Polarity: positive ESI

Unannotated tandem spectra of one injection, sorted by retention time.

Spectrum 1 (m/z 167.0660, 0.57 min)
120.0809  1000; 121.0868  167; 149.0610  80; 167.0683  215

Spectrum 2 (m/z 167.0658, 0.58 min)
103.0523  59; 120.0803  1000; 121.0844  160; 149.0570  61; 167.0697  297

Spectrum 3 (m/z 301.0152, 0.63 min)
159.0800  53; 185.0840  179; 186.0934  283; 204.0338  52; 221.0574  1000; 222.0604  81; 223.0550  302; 284.1581  67
299.1538  57; 301.0179  154

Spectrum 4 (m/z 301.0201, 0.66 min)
128.1086  46; 151.0383  49; 185.0829  291; 186.0912  472; 204.0320  75; 220.0484  49; 221.0588  1000; 223.0589  123
237.0878  63; 267.0771  52

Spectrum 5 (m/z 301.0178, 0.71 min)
82.0621  57; 166.0522  59; 172.0623  59; 185.0818  117; 186.0911  325; 204.0295  219; 221.0583  1000; 222.0596  92
223.0535  284; 301.0197  249

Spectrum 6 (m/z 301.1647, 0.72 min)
184.0823  57; 185.0839  92; 186.0904  135; 221.0595  1000; 222.0657  63; 223.0578  266; 260.0603  63; 282.1458  62
299.1483  106; 301.1611  136

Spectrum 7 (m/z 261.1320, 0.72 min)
104.0304  81; 118.0663  65; 131.0699  68; 177.0650  62; 185.0551  101; 187.0203  65; 189.1330  62; 203.0617  62
235.0853  83; 261.1308  1000

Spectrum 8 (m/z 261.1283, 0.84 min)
146.0838  52; 171.0878  241; 180.0895  154; 182.0741  56; 188.1158  49; 196.1521  61; 216.1585  49; 240.1222  56
244.1122  64; 261.1311  1000

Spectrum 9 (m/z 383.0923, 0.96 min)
128.0825  91; 178.0948  112; 182.0826  121; 185.1095  115; 195.0651  139; 197.0917  100; 215.0721  88; 225.1101  563
226.1109  82; 383.0933  1000

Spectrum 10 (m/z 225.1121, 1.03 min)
105.0358  48; 121.0650  51; 147.0486  51; 161.1046  63; 175.0530  60; 201.0369  51; 207.1255  49; 209.1237  55
209.1513  87; 225.1091  1000

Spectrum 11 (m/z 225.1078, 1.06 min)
81.0319  68; 93.0730  85; 97.0646  68; 126.0565  107; 146.0952  75; 151.0366  110; 179.0827  65; 206.0861  90
209.0796  75; 225.1086  1000

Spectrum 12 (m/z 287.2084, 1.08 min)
128.0236  121; 130.1027  207; 182.1557  169; 195.0622  148; 207.0742  110; 210.1154  138; 244.9530  141; 251.0423  124
255.0509  124; 287.2067  1000

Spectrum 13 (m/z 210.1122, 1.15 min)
96.0422  164; 97.9893  89; 110.0603  115; 137.0592  85; 144.9828  79; 148.1111  102; 149.1125  82; 174.0723  125
202.0671  102; 210.1138  1000

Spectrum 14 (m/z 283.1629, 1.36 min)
85.0617  800; 114.0196  885; 116.0721  885; 121.9966  857; 140.0039  1000; 161.0633  1000; 170.0729  914; 225.0776  971
230.0679  914; 273.0468  1000

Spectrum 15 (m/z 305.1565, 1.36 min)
102.0554  112; 137.0603  1000; 138.0624  108; 167.0879  112; 182.0687  115; 185.0503  98; 196.9371  101; 215.0674  88
222.0495  108; 305.1535  905

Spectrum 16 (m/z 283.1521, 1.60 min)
96.0029  77; 125.0575  80; 133.0876  234; 205.1086  89; 210.0998  92; 225.0080  108; 260.0697  102; 265.1518  105
281.1321  169; 283.1526  1000

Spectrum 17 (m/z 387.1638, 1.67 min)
191.0742  97; 225.1132  124; 253.0942  97; 254.1447  124; 291.0885  124; 331.0343  115; 350.1640  97; 367.0873  97
379.0974  103; 387.1589  1000

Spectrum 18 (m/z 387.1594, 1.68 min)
164.0916  64; 166.0627  62; 183.0992  76; 207.1003  60; 217.1351  72; 225.1095  84; 241.1181  84; 254.1456  266
263.0748  72; 387.1624  1000

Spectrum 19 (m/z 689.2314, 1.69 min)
175.0585  164; 297.0283  105; 309.1286  105; 354.1324  125; 367.1037  164; 369.1165  1000; 370.1141  141; 371.1207  144
373.1242  528; 374.1342  115

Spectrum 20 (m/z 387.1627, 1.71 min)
97.0320  73; 180.1546  76; 185.0810  111; 226.0854  76; 254.1622  99; 258.1501  69; 303.1271  78; 348.6960  71
385.1425  90; 387.1677  1000

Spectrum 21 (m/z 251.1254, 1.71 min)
107.0840  73; 108.0788  73; 169.1242  79; 175.1088  76; 192.0997  92; 199.9636  95; 209.0835  86; 235.0571  95
241.0546  98; 251.1281  1000

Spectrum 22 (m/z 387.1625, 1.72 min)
139.0425  72; 182.0598  77; 211.0562  77; 254.1504  191; 260.1646  67; 270.1070  69; 286.0390  69; 361.0021  72
385.1873  115; 387.1622  1000

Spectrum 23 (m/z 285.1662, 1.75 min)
147.0788  85; 161.0579  114; 181.0661  135; 211.0735  101; 225.0107  96; 225.0896  146; 253.0821  308; 275.0665  103
283.1499  369; 285.1678  1000

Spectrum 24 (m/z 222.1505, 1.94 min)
87.0492  124; 111.0436  79; 134.0599  81; 136.1114  300; 137.1155  81; 145.1056  90; 185.0544  90; 200.1335  79
203.1503  74; 222.1489  1000

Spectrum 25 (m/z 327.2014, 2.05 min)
89.0590  977; 107.0501  197; 133.0846  1000; 149.0972  172; 177.1136  313; 200.1006  178; 268.0710  158; 307.1611  144
325.1580  437; 327.2028  606

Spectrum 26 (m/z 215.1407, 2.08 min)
81.0731  48; 85.0274  52; 85.0939  48; 86.0618  104; 95.0861  87; 133.1008  52; 155.1126  162; 198.1442  119
211.0068  58; 215.1408  1000

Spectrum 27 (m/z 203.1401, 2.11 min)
95.0833  167; 123.0800  172; 131.0492  98; 146.9970  86; 154.9042  78; 169.0851  118; 178.9799  106; 187.0968  325
189.0702  101; 203.1409  1000

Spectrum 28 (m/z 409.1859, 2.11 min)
165.0854  46; 209.0757  109; 221.0753  46; 225.1122  68; 241.1436  58; 251.1220  47; 261.0616  51; 391.1857  102
407.1947  63; 409.1840  1000

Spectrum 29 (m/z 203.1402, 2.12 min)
87.0534  126; 89.0315  123; 114.1256  114; 123.0818  78; 141.0973  121; 142.1205  132; 143.1085  81; 187.0946  327
190.0629  72; 203.1402  1000

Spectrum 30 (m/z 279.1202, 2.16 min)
96.0934  118; 130.0987  112; 136.0602  185; 137.0641  96; 160.0617  99; 243.1209  198; 262.1223  118; 270.1207  105
277.1064  131; 279.1229  1000

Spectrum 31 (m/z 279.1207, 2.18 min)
97.0266  69; 109.0609  75; 181.0477  90; 221.0696  103; 232.0777  86; 237.0889  75; 256.0628  92; 260.1493  92
271.1089  75; 279.1227  1000

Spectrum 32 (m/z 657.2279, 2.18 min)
81.0330  49; 155.0870  55; 156.0104  461; 207.1389  51; 271.0320  1000; 272.0392  124; 273.0290  177; 307.1243  63
398.1529  51; 592.3721  56

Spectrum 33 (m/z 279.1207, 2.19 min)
85.0255  37; 98.9869  46; 116.0657  44; 136.0611  93; 213.0758  51; 217.0593  49; 225.1507  53; 243.1223  89
277.1100  49; 279.1180  1000

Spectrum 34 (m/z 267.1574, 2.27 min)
139.0812  126; 156.0470  78; 173.0952  86; 179.0548  78; 179.1077  86; 205.0505  99; 211.1283  72; 257.1146  75
265.1359  94; 267.1585  1000

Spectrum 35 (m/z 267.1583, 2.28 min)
95.0859  44; 99.0421  45; 133.0705  72; 135.0795  58; 202.1275  47; 209.1207  44; 215.1483  58; 221.0379  54
257.1352  45; 267.1569  1000

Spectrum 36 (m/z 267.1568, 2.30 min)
86.0967  59; 131.0846  61; 134.0311  69; 160.0764  71; 163.0792  79; 170.1180  65; 183.0698  63; 192.1171  73
262.0712  73; 267.1577  1000

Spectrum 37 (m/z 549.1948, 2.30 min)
227.1286  98; 267.1526  151; 281.1378  134; 283.1505  224; 319.1375  118; 387.1398  177; 392.1620  154; 408.1619  104
454.2361  118; 549.1956  1000

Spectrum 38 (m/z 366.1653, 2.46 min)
150.0650  120; 190.0919  50; 234.0822  56; 234.1238  1000; 235.1264  60; 366.1701  55

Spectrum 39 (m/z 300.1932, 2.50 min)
137.0667  136; 157.0563  91; 183.0808  120; 193.1394  113; 237.1610  107; 281.1400  138; 282.1819  183; 283.1671  125
298.1714  96; 300.1943  1000

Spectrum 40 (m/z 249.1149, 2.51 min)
139.0555  38; 157.0634  42; 159.0807  68; 161.0697  80; 163.0363  43; 189.0906  97; 205.0951  68; 221.1198  54
231.1071  103; 249.1145  1000

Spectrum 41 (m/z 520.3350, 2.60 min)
89.0591  449; 133.0848  444; 219.1028  616; 265.1632  156; 267.1581  250; 459.2787  153; 503.3033  959; 504.3190  180
517.2294  156; 520.3351  1000

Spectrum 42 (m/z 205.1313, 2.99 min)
117.0722  160; 122.0310  65; 134.0490  98; 145.0588  95; 178.1200  172; 179.1224  98; 182.1578  108; 183.0829  105
194.0904  129; 205.1283  1000

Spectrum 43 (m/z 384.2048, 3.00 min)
89.0609  86; 127.0704  71; 184.0706  67; 188.1047  80; 224.0993  67; 232.1284  68; 280.1297  67; 381.6988  121
382.2029  142; 384.2037  1000

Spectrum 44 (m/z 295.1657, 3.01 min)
93.0719  93; 121.0402  547; 123.0691  163; 139.0521  108; 191.1033  84; 219.1368  97; 266.1794  99; 277.1563  638
293.1860  84; 295.1666  1000

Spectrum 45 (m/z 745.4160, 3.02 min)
335.1819  105; 337.1287  47; 337.1636  42; 339.2060  61; 415.1057  50; 429.1458  49; 431.1702  65; 741.4438  59
743.4142  73; 745.4225  1000

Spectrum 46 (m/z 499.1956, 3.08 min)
167.0678  110; 185.0784  83; 193.0842  75; 297.1812  91; 402.2112  114; 460.2674  85; 471.2472  81; 497.2341  186
497.2695  172; 499.1986  1000

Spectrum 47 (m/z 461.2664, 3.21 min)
89.0591  1000; 133.0876  713; 144.0751  226; 155.0991  153; 166.0888  385; 177.1101  629; 188.1037  376; 210.1185  304
221.1411  167; 232.1307  320

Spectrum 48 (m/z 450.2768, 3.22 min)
89.0607  549; 102.0676  172; 124.0807  310; 133.0858  1000; 155.0985  474; 177.1131  565; 221.1371  271; 243.1501  242
251.1203  143; 411.1415  216

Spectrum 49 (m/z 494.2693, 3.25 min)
89.0612  56; 163.0300  42; 166.0894  109; 188.1038  44; 210.1159  49; 483.2704  89; 491.2645  191; 491.7667  189
492.2638  95; 494.2718  1000

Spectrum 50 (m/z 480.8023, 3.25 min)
89.0597  1000; 133.0849  583; 151.0361  170; 166.0878  305; 177.1106  208; 221.1413  247; 232.1262  268; 243.1604  184
254.1415  212; 479.2506  818

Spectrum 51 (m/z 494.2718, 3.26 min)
133.0845  192; 166.0884  134; 188.1032  115; 267.1638  63; 483.2856  85; 483.7780  99; 491.2662  306; 491.7689  98
492.2527  105; 494.2685  1000

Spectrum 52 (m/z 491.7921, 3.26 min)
89.0626  965; 111.0787  639; 133.0841  639; 144.0730  767; 166.0900  860; 173.0814  697; 221.1377  790; 472.2616  674
483.2871  639; 489.2367  1000

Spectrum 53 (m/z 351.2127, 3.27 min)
113.9810  27; 175.1326  25; 235.0926  154; 259.0810  28; 272.1486  27; 333.1992  36; 341.6917  26; 349.1657  101
349.1926  190; 351.2129  1000

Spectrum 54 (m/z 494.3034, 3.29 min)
80.0541  182; 89.0599  613; 124.0830  296; 133.0852  1000; 155.0985  597; 177.1129  873; 199.1234  321; 221.1410  260
267.1551  310; 491.2614  264

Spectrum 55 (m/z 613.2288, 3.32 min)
167.0704  225; 173.0624  258; 181.0529  343; 184.0728  271; 301.1148  192; 353.1937  230; 417.1565  1000; 418.1568  216
610.3353  233; 611.3274  375

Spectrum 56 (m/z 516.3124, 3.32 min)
89.0590  614; 102.0684  228; 124.0804  150; 133.0868  1000; 155.1034  154; 177.1135  676; 199.1258  228; 221.1359  208
249.1480  127; 513.7825  159

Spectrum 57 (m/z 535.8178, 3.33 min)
133.0860  1000; 134.0909  434; 188.1026  680; 210.1200  554; 221.1425  428; 232.1250  512; 280.1517  500; 527.3072  578
527.8044  704; 533.2565  530

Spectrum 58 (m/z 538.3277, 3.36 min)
89.0605  737; 133.0875  1000; 177.1136  721; 199.1242  270; 221.1407  342; 247.0875  183; 535.2888  282; 535.3223  405
536.2905  190; 536.3220  198

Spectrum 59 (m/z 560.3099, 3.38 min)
89.0591  62; 133.0873  117; 188.1004  51; 276.1539  44; 335.1836  47; 549.3217  66; 557.8398  71; 558.2917  46
558.3285  60; 560.3090  1000

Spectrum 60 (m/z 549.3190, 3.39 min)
89.0600  794; 133.0854  1000; 166.0900  645; 177.1088  333; 210.1174  900; 254.1420  572; 321.1464  267; 325.1102  294
546.2928  322; 547.2550  494
